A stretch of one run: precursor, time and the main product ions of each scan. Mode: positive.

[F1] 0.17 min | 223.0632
large (30-100%): m/z 223.0614
medium (10-30%): m/z 163.0759, 177.0913, 181.0491, 205.0851
small (0-10%): m/z 52.9307, 74.0517, 86.8812, 125.8658, 135.0794, 155.8473, 159.0809, 163.0383, 207.0315

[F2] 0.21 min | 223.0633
large (30-100%): m/z 223.0618
medium (10-30%): m/z 159.1143, 163.0740, 177.0893, 205.0491, 205.0847
small (0-10%): m/z 149.0591, 159.0795, 181.1749, 195.1005

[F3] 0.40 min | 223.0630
large (30-100%): m/z 223.0612
medium (10-30%): m/z 135.0801, 163.0740, 177.0540, 177.0908, 205.0848, 205.1214
small (0-10%): m/z 63.0872, 67.9990, 70.8810, 72.0098, 86.9710, 110.8475, 121.0991, 123.0431, 137.0590, 149.0583, 177.1271, 195.0994, 213.2047

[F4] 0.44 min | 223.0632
large (30-100%): m/z 223.0608
medium (10-30%): m/z 163.0739, 177.0894, 195.1150, 205.0843, 207.0306
small (0-10%): m/z 69.9698, 77.0179, 77.9561, 81.0052, 106.0449, 109.8572, 119.0826, 125.0711, 135.0792, 163.0382, 177.0529, 182.8463

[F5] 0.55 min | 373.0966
large (30-100%): m/z 344.9030, 362.9142
medium (10-30%): m/z 254.9514, 312.9503
small (0-10%): m/z 90.9761, 234.9618, 274.9417, 294.9377, 298.9667, 304.9268, 316.9093, 322.9365, 334.9177, 346.9214, 352.9319, 364.9267

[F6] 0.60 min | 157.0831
large (30-100%): m/z 157.0867
small (0-10%): m/z 97.0278, 129.0687, 142.0766

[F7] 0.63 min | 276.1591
large (30-100%): m/z 276.1584
medium (10-30%): m/z 276.1208, 276.1927
small (0-10%): m/z 275.1771, 275.9979, 276.0977

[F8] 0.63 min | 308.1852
large (30-100%): m/z 308.1858
medium (10-30%): m/z 308.1512, 308.2213
small (0-10%): m/z 307.1316, 307.1685, 307.2067, 307.2386, 308.0557, 308.1155

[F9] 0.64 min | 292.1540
large (30-100%): m/z 292.1538
small (0-10%): m/z 274.1428

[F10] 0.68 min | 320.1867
large (30-100%): m/z 320.1845
small (0-10%): m/z 274.1026, 288.1224, 302.0984, 302.1452, 302.1717

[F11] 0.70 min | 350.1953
large (30-100%): m/z 350.1972
small (0-10%): m/z 230.1166, 260.1298, 286.1096, 290.1061, 304.0853, 304.1212, 306.1394, 306.1763, 314.1065, 318.0984, 318.1375, 332.0769, 332.1163, 332.1555, 332.1875, 333.1450, 334.3419

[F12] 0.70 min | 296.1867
large (30-100%): m/z 296.1845
small (0-10%): m/z 74.0447, 206.0796, 232.0955, 236.0901, 250.1068, 264.0842, 264.1042, 278.0638, 278.0991, 278.1217, 278.1743

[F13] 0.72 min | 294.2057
large (30-100%): m/z 294.2018
small (0-10%): m/z 76.9556, 107.1481, 112.0379, 145.0342, 149.9954, 151.8757, 208.0775, 212.0904, 220.0961, 220.9760, 230.1528, 234.1118, 244.1171, 248.0920, 260.9427, 262.1068, 262.1281, 264.9453, 276.0862, 276.1197, 276.1391, 276.2732, 288.0796

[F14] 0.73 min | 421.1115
large (30-100%): m/z 421.1129
medium (10-30%): m/z 375.1124, 403.1055
small (0-10%): m/z 76.8958, 85.1046, 213.1059, 222.0501, 222.0740, 231.0840, 245.9938, 247.7416, 285.0787, 301.1097, 313.1114, 329.1077, 331.1290, 347.1192, 357.1012, 357.1407, 359.1167, 361.1021, 361.1388, 377.1236, 389.1367, 403.1515, 404.1370

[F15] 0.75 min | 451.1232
large (30-100%): m/z 451.1248
medium (10-30%): m/z 387.1154, 389.1274, 405.1285, 433.1198, 433.1604
small (0-10%): m/z 65.0628, 66.0218, 68.9233, 108.9297, 114.1376, 122.1070, 135.8391, 175.1259, 261.1260, 278.0836, 373.1033, 377.0910, 407.1356, 415.1080

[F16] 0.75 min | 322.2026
large (30-100%): m/z 322.2014
small (0-10%): m/z 72.9129, 88.9436, 94.9843, 122.0034, 128.8572, 149.1013, 162.8675, 207.0329, 228.8499, 248.0917, 248.1285, 276.0870, 276.1243, 277.1179, 277.1888, 304.0827, 304.1191, 305.1118

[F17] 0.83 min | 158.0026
large (30-100%): m/z 125.0020
medium (10-30%): m/z 97.0070, 106.9913
small (0-10%): m/z 98.0594, 102.0909, 116.0697, 130.0072, 140.0697, 143.0128, 148.0178, 158.0022

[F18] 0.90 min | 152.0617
large (30-100%): m/z 152.0612
small (0-10%): m/z 110.0594, 124.0391, 124.0752, 134.0598

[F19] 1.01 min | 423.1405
large (30-100%): m/z 359.1187, 377.1359, 387.1165, 405.1277
medium (10-30%): m/z 192.7706, 233.1136, 332.0784, 333.1071, 341.1130, 345.1046, 349.1038, 349.1416, 359.0841, 360.1088, 363.0801, 363.1219, 377.0972, 378.1228, 379.1047, 379.1531, 405.0890, 405.1689, 406.1193
small (0-10%): m/z 172.9189, 288.0877, 288.1231, 334.1269, 373.1018

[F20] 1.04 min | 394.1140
large (30-100%): m/z 335.1235, 349.1019, 349.1395, 359.1212, 377.0937, 377.1350
medium (10-30%): m/z 303.0957, 305.1135, 306.0960, 307.0912, 307.1263, 321.1063, 331.0893, 331.1283, 333.1060, 333.1427, 335.0860, 345.1077, 350.1262, 351.1177, 351.1580, 359.0839, 363.1201, 378.1193
small (0-10%): m/z 228.2543, 259.0947, 321.0679, 360.1080

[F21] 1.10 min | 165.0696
large (30-100%): m/z 165.0688
small (0-10%): m/z 119.0847, 123.0801, 137.0593, 137.0945, 141.0645, 147.0435, 147.0797

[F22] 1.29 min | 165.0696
large (30-100%): m/z 165.0688
small (0-10%): m/z 109.0642, 119.0850, 123.0435, 123.0795, 137.0589, 137.0957, 141.0645, 147.0433, 147.0801

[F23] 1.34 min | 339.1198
large (30-100%): m/z 321.1072, 339.1176
medium (10-30%): m/z 293.1113, 321.1435
small (0-10%): m/z 232.0958, 235.1084, 246.0465, 248.0893, 249.1210, 250.1060, 251.1004, 265.0791, 265.1170, 275.0983, 276.0846, 277.1155, 278.0988, 279.0958, 279.1328, 294.0958, 295.1264, 297.1057, 303.0950, 304.0796, 307.1566, 311.1213, 321.1804, 322.0902

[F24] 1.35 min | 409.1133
large (30-100%): m/z 363.1167, 391.1102, 409.1150
medium (10-30%): m/z 317.1110, 345.1055, 347.1200, 373.0987, 391.1530
small (0-10%): m/z 86.8801, 170.0804, 218.1335, 260.0896, 319.1277, 320.1127, 330.0956, 331.0887, 335.1201, 345.1413, 346.0908, 347.0756, 349.1024, 355.1267, 362.9077, 363.0740, 363.1546, 365.1331, 373.1403, 377.1344

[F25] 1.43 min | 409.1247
large (30-100%): m/z 363.1160, 373.0980, 391.1096, 391.1560
medium (10-30%): m/z 317.1099, 319.1270, 335.1222, 345.1037, 345.1400, 349.0998, 349.1384, 363.1537, 365.1269, 373.1378
small (0-10%): m/z 74.1005, 96.9793, 154.9200, 239.1051, 271.0950, 302.0653, 327.0886, 348.1095, 355.0797, 363.0759, 364.1005, 365.1699, 377.1363, 381.1314

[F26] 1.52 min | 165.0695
large (30-100%): m/z 165.0687
small (0-10%): m/z 105.0685, 109.0998, 119.0843, 123.0793, 137.0597, 137.0952, 141.0643, 147.0795

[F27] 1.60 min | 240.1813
large (30-100%): m/z 89.0590, 107.0994, 133.0839, 194.0791, 194.1164, 195.1217, 197.7920, 212.0672, 212.1058, 222.0744, 222.1109, 222.1477
medium (10-30%): m/z 62.9827, 158.0833

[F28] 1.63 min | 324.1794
large (30-100%): m/z 279.1325, 307.0930, 307.1287, 308.1124
medium (10-30%): m/z 251.1028, 261.1234, 262.1067, 263.1386, 265.1173, 279.1005, 280.1172, 289.1172, 290.1015, 293.1123, 297.1101, 307.1656
small (0-10%): m/z 168.0645, 220.0958, 234.1126, 236.0909, 246.1112, 262.0699, 280.0815, 281.1498, 289.0815, 293.1431, 297.1457, 308.0754

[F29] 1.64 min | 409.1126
large (30-100%): m/z 363.1193, 391.1082, 391.1538, 409.1129
medium (10-30%): m/z 331.0900, 345.1051, 347.1215, 349.1028, 363.1560, 373.0989
small (0-10%): m/z 152.0253, 299.0972, 302.1028, 317.1073, 319.1295, 321.1046, 331.1292, 335.1251, 346.0940, 347.1622, 349.1406, 359.1240, 364.1035, 365.1356, 373.1399, 377.1374, 392.0956, 392.1393

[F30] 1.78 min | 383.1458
large (30-100%): m/z 366.1170, 366.1542
medium (10-30%): m/z 320.1096, 324.1075, 338.1216, 348.1073, 348.1434, 366.0816
small (0-10%): m/z 176.9856, 220.0951, 227.0726, 274.1058, 276.1223, 278.1025, 288.0870, 292.1171, 294.1352, 302.1025, 304.1155, 306.0983, 320.0764, 321.0950, 322.0923, 334.0924, 338.0855, 339.1202, 348.0701, 367.1007

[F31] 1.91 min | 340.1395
large (30-100%): m/z 295.1291, 323.1240
medium (10-30%): m/z 277.1173, 278.1013, 279.1349, 281.1117, 295.0949, 296.1102, 305.1115, 306.0957, 313.1475, 323.0895, 323.1621, 324.1057
small (0-10%): m/z 89.0107, 140.0695, 194.0839, 225.0900, 234.1114, 243.1389, 250.1068, 251.1036, 261.1215, 267.0955, 280.1189, 281.1519, 309.1089, 313.1096

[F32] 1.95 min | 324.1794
large (30-100%): m/z 279.1327, 307.1276
medium (10-30%): m/z 261.1244, 262.1068, 263.1386, 265.1166, 279.0977, 280.1169, 289.1163, 293.1136, 307.0913, 308.1099, 324.1794
small (0-10%): m/z 234.1107, 235.1068, 235.1429, 236.1264, 246.1107, 247.1073, 251.1030, 263.1008, 264.0846, 265.0834, 281.1127, 281.1477, 289.0790, 290.1012, 307.1638

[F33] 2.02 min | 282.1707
large (30-100%): m/z 282.1691
small (0-10%): m/z 218.0798, 222.0735, 222.1122, 236.0891, 236.1277, 237.1221, 254.0799, 264.0828, 264.1197, 264.1588

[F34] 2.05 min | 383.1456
large (30-100%): m/z 320.1137, 338.1233, 348.1096, 366.1210, 366.1620
medium (10-30%): m/z 274.1081, 278.1040, 280.1653, 288.0873, 292.0832, 292.1191, 302.1042, 304.1194, 306.1000, 306.1385, 320.1504, 321.1017, 322.1284, 324.1085, 324.1467, 330.0974, 334.0946, 340.1686, 340.2081, 348.1444, 349.0915, 349.1300, 366.0806

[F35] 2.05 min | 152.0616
large (30-100%): m/z 152.0610
small (0-10%): m/z 110.0594, 124.0751

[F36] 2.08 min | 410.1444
large (30-100%): m/z 347.1236, 351.1194, 365.1361, 375.1176, 379.1116, 393.1299, 393.1696
medium (10-30%): m/z 279.1335, 290.1035, 291.0978, 305.1105, 319.0908, 319.1278, 321.1448, 323.1242, 329.1075, 333.1068, 337.1062, 347.0834, 348.1096, 349.1396, 351.1570, 357.1132, 361.1058, 375.1571, 379.1530, 393.0886, 394.1129

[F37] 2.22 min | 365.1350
large (30-100%): m/z 365.1328
medium (10-30%): m/z 319.1264, 347.1221
small (0-10%): m/z 273.1111, 276.1212, 277.1140, 287.1018, 288.0841, 291.0933, 291.1311, 301.1126, 302.1006, 303.1328, 305.1120, 319.0870, 320.1106, 321.1427, 323.1225, 329.1089, 329.1467, 330.0959, 333.1070, 333.1425, 337.1014, 337.1374, 347.0837, 347.1590, 348.1054

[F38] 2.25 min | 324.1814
large (30-100%): m/z 279.1331, 307.1281, 324.1804
medium (10-30%): m/z 261.1232, 262.1055, 265.1185, 279.0984, 280.1145, 281.1485, 289.1176, 290.0997, 293.1127, 307.0933, 307.1652, 308.1119
small (0-10%): m/z 235.1426, 236.1266, 237.0861, 246.1107, 251.1030, 263.1382, 264.1221, 265.0824, 266.1013, 275.1011, 283.0934, 297.1111, 308.0772

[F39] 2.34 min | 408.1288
large (30-100%): m/z 363.1176, 363.1559, 391.1066, 391.1516
medium (10-30%): m/z 302.1032, 317.1085, 319.1270, 327.0896, 331.1284, 335.1224, 345.1049, 345.1419, 346.0907, 346.1298, 347.1232, 347.1609, 349.1013, 349.1397, 359.1211, 364.1419, 365.1731, 373.1025, 373.1396, 374.1238, 377.0969, 377.1342, 381.1329, 392.1383

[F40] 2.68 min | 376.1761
large (30-100%): m/z 376.1777
small (0-10%): m/z 194.0810, 235.1082, 272.1304, 284.0928, 286.1087, 287.1385, 288.1268, 302.1079, 302.1464, 313.1176, 314.1418, 315.1347, 316.1245, 330.0998, 330.1395, 331.1307, 331.1647, 332.1538, 332.1906, 344.1205, 344.1833, 348.1512, 358.0950, 358.1347, 358.1725, 359.1252, 359.1610

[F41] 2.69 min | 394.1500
large (30-100%): m/z 335.1249, 349.1395, 363.1206, 377.1358
medium (10-30%): m/z 303.0955, 303.1300, 305.1478, 317.1113, 321.1082, 321.1457, 331.1284, 332.1108, 333.1454, 345.1089, 350.1247, 359.1238, 359.1611, 363.1578, 377.0971, 377.1732, 378.1131
small (0-10%): m/z 288.1240, 289.1171, 313.1078, 314.1039, 349.1037, 351.1588, 360.1087

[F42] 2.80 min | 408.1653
large (30-100%): m/z 349.1390, 363.1224, 363.1537, 373.1375, 377.1365, 391.1059, 391.1507, 408.1665
medium (10-30%): m/z 317.1092, 327.1263, 331.0893, 331.1284, 335.1241, 345.1057, 345.1453, 346.1273, 347.1199, 347.1616, 349.1007, 359.1246, 364.1360, 365.1718, 374.1263, 377.0960, 391.1895, 392.1315
small (0-10%): m/z 319.1288, 328.1190

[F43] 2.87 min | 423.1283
large (30-100%): m/z 360.1071, 360.1430, 364.1356, 378.1138, 388.1404, 392.1367, 406.1133, 406.1502
medium (10-30%): m/z 314.1015, 318.0959, 318.1361, 328.1173, 332.1149, 342.1339, 344.1131, 346.0928, 346.1307, 350.1261, 364.1019, 370.1295, 374.0870, 374.1250, 378.1573, 379.1482, 388.0946, 392.0976, 407.1460, 423.1331

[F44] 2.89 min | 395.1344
large (30-100%): m/z 335.1245, 349.1400, 363.1205, 377.1353, 377.1733
medium (10-30%): m/z 317.1125, 321.1090, 331.1250, 332.1143, 333.1446, 345.1088, 350.1222, 351.1542, 359.1230, 363.1572
small (0-10%): m/z 285.1139, 289.1139, 290.1034, 303.0952, 304.1185, 305.1501, 334.1306, 335.1613, 349.1779, 353.1371, 360.1103, 377.0933, 378.1143

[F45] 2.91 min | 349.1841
large (30-100%): m/z 349.1827
small (0-10%): m/z 289.1176, 303.1334, 304.1168, 305.1498, 317.1135, 321.1454, 331.0930, 331.1289, 331.1656, 332.1094

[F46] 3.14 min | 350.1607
large (30-100%): m/z 291.1330, 319.1285, 333.1064, 333.1439, 350.1611
medium (10-30%): m/z 277.1174, 291.0969, 305.1105, 305.1485, 306.1312, 315.1312, 319.0929, 333.1821, 334.1258
small (0-10%): m/z 245.1171, 259.0956, 273.1205, 287.0964, 287.1319, 288.1208, 289.1529, 290.1384, 301.1184, 307.1634, 309.1444, 316.1174, 323.1310, 323.1587

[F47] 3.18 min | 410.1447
large (30-100%): m/z 333.1082, 337.1401, 347.1223, 351.1237, 351.1551, 365.1328, 365.1720, 375.1544, 379.1113, 379.1504, 393.1246, 393.1708
medium (10-30%): m/z 243.1001, 293.1136, 319.1308, 330.1367, 333.1440, 334.1289, 337.1045, 347.1607, 348.1425, 349.1396, 361.1028, 361.1397, 366.1558, 375.1165, 376.1419, 394.1515

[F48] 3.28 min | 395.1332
large (30-100%): m/z 335.1255, 349.1410, 363.1205, 363.1577, 377.1317, 377.1741
medium (10-30%): m/z 289.1156, 303.1322, 307.1288, 317.1121, 321.1096, 321.1458, 331.1255, 332.1164, 333.1437, 333.1824, 335.1614, 345.1092, 345.1467, 349.1775, 350.1254, 350.1646, 351.1559, 359.1244, 359.1635, 376.1413, 378.1194, 378.1580

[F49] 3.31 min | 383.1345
large (30-100%): m/z 304.1168, 305.1112, 319.1295, 323.1246, 323.1606, 337.1435, 350.1240, 351.1228, 351.1550, 364.1400, 364.1755, 365.1360, 365.1694
medium (10-30%): m/z 152.0691, 260.1292, 309.1091, 309.1450, 318.1342, 320.1139, 320.1497, 322.1324, 336.1439, 338.1240, 346.1274, 347.1235, 350.1659, 364.1011, 366.1549

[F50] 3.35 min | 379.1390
large (30-100%): m/z 319.1286, 333.1454, 346.1298, 347.1238, 347.1623, 360.1430, 361.1396, 361.1775
medium (10-30%): m/z 200.8972, 272.1288, 305.1127, 305.1479, 315.0936, 316.1185, 316.1552, 317.1493, 318.1366, 319.1682, 329.1131, 332.1150, 333.1818, 335.1586, 346.1673, 350.1249, 350.1650, 351.1974, 360.1811, 360.2171

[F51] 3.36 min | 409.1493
large (30-100%): m/z 409.1514
medium (10-30%): m/z 349.1382, 363.1600, 377.1317, 377.1722, 391.1513, 391.1907
small (0-10%): m/z 60.0558, 95.0489, 196.1333, 255.1363, 317.1137, 317.1469, 331.1291, 335.1266, 335.1615, 345.1454, 346.1307, 348.1460, 349.1786, 359.1279, 362.1629, 363.1962, 364.1409, 365.1224, 373.1784, 390.1589, 392.1365

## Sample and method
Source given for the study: environmental samples
Mass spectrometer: Q Exactive
Material: deep seawater dissolved organic matter
Setting: California Current Ecosystem, deep water (>500 m)
Project: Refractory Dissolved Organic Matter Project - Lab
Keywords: dissolved organic matter
